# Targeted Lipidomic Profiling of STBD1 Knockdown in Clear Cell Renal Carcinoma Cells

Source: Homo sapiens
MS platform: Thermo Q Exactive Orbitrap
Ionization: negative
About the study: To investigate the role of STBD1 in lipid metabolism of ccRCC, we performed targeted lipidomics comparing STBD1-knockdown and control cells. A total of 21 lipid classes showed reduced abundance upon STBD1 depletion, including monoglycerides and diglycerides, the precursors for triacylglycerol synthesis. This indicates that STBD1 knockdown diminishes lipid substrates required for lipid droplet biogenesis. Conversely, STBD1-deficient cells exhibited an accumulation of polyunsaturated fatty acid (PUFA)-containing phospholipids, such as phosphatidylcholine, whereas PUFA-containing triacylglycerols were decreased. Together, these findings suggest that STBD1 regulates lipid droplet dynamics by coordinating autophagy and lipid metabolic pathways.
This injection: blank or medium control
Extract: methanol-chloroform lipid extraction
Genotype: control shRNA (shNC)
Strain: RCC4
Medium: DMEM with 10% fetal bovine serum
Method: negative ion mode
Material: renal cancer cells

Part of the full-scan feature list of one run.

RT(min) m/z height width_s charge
9.23 225.1491 1.8e4 18 -
9.23 289.8856 1.8e4 23 -
9.26 760.5280 7.8e4 6 -
9.26 946.5795 6.3e4 10 1
9.26 864.6122 4.1e4 13 -
9.26 1459.8015 3.9e4 10 -
9.26 902.5121 3.8e4 14 -
9.26 835.5314 3.2e4 13 -
9.26 473.3065 2.6e4 23 -
9.26 335.8910 2.4e4 28 -
9.26 267.8482 2.2e4 18 -
9.26 227.0922 2.0e4 13 -
9.26 237.1082 1.7e4 8 -
9.28 384.9355 7.7e4 24 -
9.28 796.5121 7.0e4 8 1
9.28 1020.4792 7.0e4 8 1
9.28 874.4734 5.5e4 11 1
9.28 942.4597 4.8e4 6 -
9.28 878.4856 3.9e4 6 -
9.28 204.9399 3.2e4 23 -
9.28 904.6064 2.9e4 10 -
9.28 243.9528 2.6e4 13 -
9.28 378.1536 2.2e4 19 -
9.28 312.2051 1.9e4 23 -
9.28 207.8362 1.9e4 8 -
9.31 843.5884 9.8e4 11 1
9.31 806.4880 7.9e4 8 -
9.31 452.9230 6.6e4 24 -
9.31 911.5745 4.2e4 8 -
9.31 221.8421 4.0e4 26 -
9.31 439.8886 2.4e4 23 -
9.31 362.9406 2.3e4 23 -
9.31 510.8817 1.8e4 8 -
9.31 255.8220 1.6e4 16 -
9.34 248.9600 1.1e5 31 -
9.34 842.5328 9.0e4 7 -
9.34 948.5944 7.0e4 8 1
9.34 1025.5555 7.0e4 7 1
9.34 219.8450 6.9e4 26 -
9.34 378.9185 5.4e4 24 -
9.34 446.9062 3.7e4 10 -
9.34 514.8932 3.1e4 21 -
9.34 1016.5817 3.0e4 7 -
9.34 238.9315 2.9e4 8 -
9.34 588.8981 2.8e4 20 -
9.34 239.1286 2.5e4 24 -
9.34 269.1550 2.3e4 18 -
9.34 442.8943 2.0e4 16 -
9.36 836.5186 8.8e4 8 -
9.36 762.5310 7.5e4 20 1
9.36 1050.5091 7.5e4 6 -
9.36 904.5075 7.4e4 6 1
9.39 361.1635 8.3e4 12 -
9.39 718.5383 7.8e4 6 -
9.39 674.5097 6.1e4 16 1
9.39 310.9311 4.0e4 18 -
9.42 231.9313 9.6e4 72 -
9.42 998.5095 6.6e4 21 -
9.42 766.5023 6.4e4 18 -
9.42 381.2801 4.9e4 28 -
9.42 299.2593 4.3e4 20 -
9.45 1076.5250 1.0e5 10 1
9.45 1002.5204 8.5e4 13 -
9.45 1538.1377 6.1e4 8 -
9.45 1144.5122 4.7e4 21 -
9.45 238.8914 3.5e4 49 -
9.47 930.5223 1.1e5 21 1
9.47 1700.1288 6.8e4 13 1
9.47 1570.1038 6.0e4 6 1
9.47 261.1343 5.5e4 75 -
9.47 249.1466 4.1e4 8 -
9.47 248.8015 3.7e4 8 -
9.47 201.1491 3.6e4 19 -
9.50 201.1446 8.1e4 11 -
9.50 918.5553 7.5e4 16 1
9.50 255.2329 4.6e4 44 -
9.50 499.3642 2.8e4 21 -
9.53 864.5332 9.4e4 15 1
9.53 779.7634 6.8e4 8 -
9.53 843.5366 5.9e4 15 -
9.53 271.1915 4.6e4 46 -
9.53 986.5440 4.4e4 18 -
9.53 244.6584 3.8e4 13 -
9.53 243.1963 2.6e4 80 -
9.56 616.4311 1.0e5 6 -
9.56 618.4294 8.3e4 6 -
9.56 1658.1576 8.3e4 10 1
9.56 626.5366 7.6e4 6 -
9.56 922.5793 6.8e4 11 1
9.56 624.5210 6.6e4 6 -
9.56 944.5699 4.7e4 11 -
9.56 233.1027 4.2e4 13 -
9.56 247.9827 2.8e4 21 -
9.56 225.1129 2.5e4 54 -
9.58 882.6144 7.2e4 5 -
9.58 915.5970 6.6e4 18 -
9.58 793.5546 5.9e4 15 -
9.58 1684.1703 5.8e4 6 -
9.58 1727.1490 5.8e4 10 -
9.58 995.5031 5.0e4 13 -
